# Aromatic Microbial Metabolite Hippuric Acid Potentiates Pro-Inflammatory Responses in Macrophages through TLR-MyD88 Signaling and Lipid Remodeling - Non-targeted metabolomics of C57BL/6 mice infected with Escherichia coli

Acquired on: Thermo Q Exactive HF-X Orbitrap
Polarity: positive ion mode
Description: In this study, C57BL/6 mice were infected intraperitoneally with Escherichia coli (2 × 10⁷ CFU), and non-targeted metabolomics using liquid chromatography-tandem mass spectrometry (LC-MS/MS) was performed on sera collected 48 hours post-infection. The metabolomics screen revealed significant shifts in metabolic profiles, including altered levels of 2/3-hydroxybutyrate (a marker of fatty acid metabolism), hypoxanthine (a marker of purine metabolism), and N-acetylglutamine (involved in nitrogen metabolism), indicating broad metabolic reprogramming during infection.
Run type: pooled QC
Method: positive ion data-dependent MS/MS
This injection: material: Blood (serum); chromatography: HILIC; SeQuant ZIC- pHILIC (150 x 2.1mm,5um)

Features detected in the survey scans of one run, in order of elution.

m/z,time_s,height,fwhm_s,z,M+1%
63.2598,110,5.3e5,15,-,-
60.7051,110,5.2e5,15,-,-
129.0913,110,4.8e5,54,-,-
60.7056,110,4.7e5,12,-,-
130.8383,110,4.6e5,12,-,-
304.2214,110,3.6e5,8,-,-
136.3344,110,3.4e5,10,-,-
104.1072,111,2.9e6,7,-,-
420.2599,111,1.4e6,14,-,-
283.1756,111,1.2e6,13,-,-
506.3609,111,1.2e6,14,-,-
313.2742,111,5.2e5,12,-,-
130.0850,112,3.9e6,14,-,-
57.9265,112,2.8e6,13,-,-
523.3507,112,2.7e6,15,-,-
508.3408,112,2.7e6,12,1,30
300.2027,112,1.2e6,10,-,-
344.2285,112,1.1e6,14,-,-
130.3359,112,1.1e6,12,-,-
206.1756,112,1.0e6,16,-,-
220.1102,112,1.0e6,11,-,-
136.0851,112,8.1e5,17,-,-
253.1552,112,7.6e5,13,-,-
481.3129,112,5.7e5,18,-,-
236.1132,112,3.9e5,13,-,-
115.1232,112,3.0e5,8,-,-
518.3248,113,7.1e6,14,1,38
124.0835,113,7.0e6,13,-,-
124.0849,113,6.3e6,12,-,-
130.0835,113,4.2e6,15,-,-
55.2598,113,4.1e6,12,-,-
57.9260,113,3.5e6,14,-,-
398.3271,113,2.0e6,15,1,37
124.3358,113,1.6e6,13,-,-
130.3343,113,1.3e6,15,-,-
509.3806,113,8.9e5,13,-,-
185.0771,113,6.4e5,14,-,-
127.0317,113,4.5e5,10,-,-
54.9244,113,4.0e5,7,-,-
71.0722,113,3.7e5,9,-,-
56.0161,113,3.2e5,5,-,-
55.2594,113,5.1e6,13,-,-
520.3640,113,2.9e6,16,-,-
256.1759,113,2.4e6,8,-,-
124.3343,113,1.8e6,13,-,-
256.1313,113,1.0e6,13,-,-
86.0966,113,8.3e5,6,-,-
520.2487,113,7.2e5,8,-,-
120.0811,113,6.5e5,11,-,-
327.0087,113,6.1e5,55,-,-
268.1913,113,5.0e5,9,-,-
127.0305,113,4.6e5,14,-,-
482.3615,114,3.8e6,10,1,29
174.1130,114,1.8e6,9,-,-
493.1330,114,1.4e6,5,-,-
499.5798,114,1.3e6,5,-,-
540.3670,114,1.3e6,7,-,-
493.1429,114,1.2e6,6,-,-
480.3456,114,1.2e6,15,-,-
499.5700,114,1.2e6,6,-,-
208.0973,114,1.2e6,10,-,-
284.2072,114,1.2e6,10,-,-
497.3661,114,1.1e6,6,-,-
156.1387,114,1.1e6,22,-,-
516.8986,114,8.5e5,9,-,-
523.8084,114,7.4e5,13,-,-
516.9081,114,7.0e5,13,-,-
492.3099,114,4.8e5,7,-,-
370.2958,115,3.1e6,8,1,23
58.0385,115,2.9e6,5,-,-
496.2479,115,9.3e5,17,-,-
584.3355,115,8.3e5,9,1,42
394.2960,115,5.2e5,10,-,-
177.1126,115,4.9e5,6,-,-
434.2393,115,4.3e5,4,-,-
54.9241,115,3.9e5,7,-,-
206.0817,115,3.8e5,4,-,-
320.2073,115,3.6e5,8,-,-
468.3095,116,6.0e6,8,1,23
239.1494,116,4.4e6,9,1,12
372.3115,116,3.0e6,11,1,28
368.2802,116,1.2e6,5,-,-
442.3536,116,1.0e6,9,-,-
290.1968,116,9.3e5,8,-,-
396.3116,116,8.5e5,15,-,-
227.1283,116,3.9e5,6,-,-
161.0965,116,3.5e5,7,-,-
240.1811,116,5.6e6,4,1,14
535.0362,116,2.4e6,8,1,30
373.2744,116,2.3e6,4,1,21
343.2961,116,1.9e6,6,-,-
478.3297,116,1.3e6,13,-,-
416.3378,116,1.2e6,5,-,-
560.3359,116,8.1e5,9,1,51
240.2327,116,7.6e5,4,-,-
349.2379,116,6.2e5,8,-,-
128.1073,116,6.2e5,6,-,-
536.3359,116,5.3e5,3,-,-
293.1915,116,5.0e5,6,-,-
440.3379,116,4.4e5,5,-,-
480.1582,116,4.4e5,5,-,-
717.4788,116,3.9e5,8,-,-
484.3308,116,3.1e5,7,-,-
212.1498,117,6.6e6,4,-,-
426.3222,117,6.3e6,4,1,27
355.2638,117,4.1e6,4,1,27
512.3360,117,3.0e6,5,1,25
342.2645,117,2.4e6,3,-,-
344.2802,117,1.6e6,5,-,-
200.1458,117,1.5e6,4,-,-
386.2908,117,1.4e6,3,-,-
388.3065,117,1.3e6,2,-,-
414.3222,117,1.3e6,4,-,-
402.2129,117,1.2e6,3,-,-
184.1701,117,1.0e6,14,-,-
265.1965,117,6.0e5,5,-,-
166.0867,117,5.0e5,13,-,-
83.0493,117,4.9e5,5,-,-
133.1015,117,3.9e5,9,-,-
224.0381,117,3.5e5,5,-,-
357.7169,117,3.1e5,6,-,-
186.0862,118,7.6e6,3,-,-
226.0844,118,6.5e6,3,-,-
198.0531,118,6.3e6,3,-,-
196.1549,118,4.3e6,3,-,-
111.0540,118,3.6e6,3,-,-
266.1521,118,3.0e6,2,-,-
91.0545,118,2.8e6,58,-,-
115.0869,118,2.0e6,2,-,-
89.0600,118,2.0e6,4,-,-
172.0973,118,1.9e6,3,-,-
100.0760,118,1.8e6,9,-,-
222.0532,118,1.6e6,3,-,-
180.0660,118,1.6e6,3,-,-
133.0863,118,1.4e6,5,-,-
130.0866,118,1.4e6,6,-,-
105.0338,118,1.3e6,3,-,-
158.0816,118,1.2e6,4,-,-
310.1784,118,1.2e6,3,-,-
160.0972,118,1.1e6,5,-,-
126.0666,118,1.1e6,2,-,-
143.0819,118,1.1e6,5,-,-
251.1031,118,9.1e5,4,-,-
185.1289,118,9.0e5,8,-,-
167.1071,118,8.3e5,6,-,-
138.0917,118,7.8e5,3,-,-
124.0859,118,7.5e5,9,-,-
216.1236,118,7.3e5,3,-,-
454.3536,118,7.1e5,3,-,-
248.1862,118,6.7e5,4,-,-
144.0660,118,6.2e5,3,-,-
202.1079,118,6.2e5,7,-,-
219.1709,118,6.1e5,7,-,-
204.1236,118,6.0e5,5,-,-
208.1548,118,6.0e5,3,-,-
146.0815,118,5.6e5,4,-,-
228.1237,118,5.4e5,3,-,-
152.0710,118,5.2e5,6,-,-
218.1393,118,5.2e5,9,-,-
416.2287,118,4.9e5,10,-,-
209.1178,118,3.7e5,10,-,-
156.1023,118,3.7e5,3,-,-
185.1177,118,3.7e5,8,-,-
308.2074,118,3.3e5,6,-,-
428.2765,118,3.1e5,6,-,-
742.5015,119,5.8e6,44,1,45
221.6720,119,6.7e5,5,-,-
304.2358,119,4.6e5,48,-,-
119.0859,119,4.5e5,49,-,-
125.0713,119,4.3e5,3,-,-
339.3456,119,4.0e5,17,-,-
139.0506,119,3.7e5,6,-,-
310.2382,119,3.6e5,8,-,-
243.1021,119,3.4e5,9,-,-
97.0763,119,3.3e5,12,-,-
288.1811,119,3.2e5,6,-,-
421.3178,119,3.2e5,18,-,-
112.0872,119,5.6e5,15,-,-
110.0716,119,3.8e5,5,-,-
213.0934,119,3.8e5,7,-,-
246.1341,119,3.5e5,5,-,-
156.9811,120,1.0e6,9,-,-
212.1005,120,4.8e5,11,-,-
101.0712,120,4.4e5,11,-,-
118.0865,121,7.0e6,11,1,5
224.1286,121,2.5e6,18,-,-
257.1534,121,2.2e6,13,1,12
369.3522,121,6.0e5,9,-,-
357.2152,121,5.1e5,10,-,-
198.0077,121,5.1e5,8,-,-
326.3786,121,5.1e5,14,-,-
213.0952,121,4.4e5,9,-,-
225.0610,121,3.0e5,21,-,-
157.9889,121,3.0e5,12,-,-
102.1280,122,1.7e6,47,-,-
53.0231,122,6.8e5,14,-,-
53.0235,122,5.4e5,15,-,-
239.1429,122,5.0e5,16,-,-
125.1077,122,4.1e5,21,-,-
383.4002,122,3.1e5,43,-,-
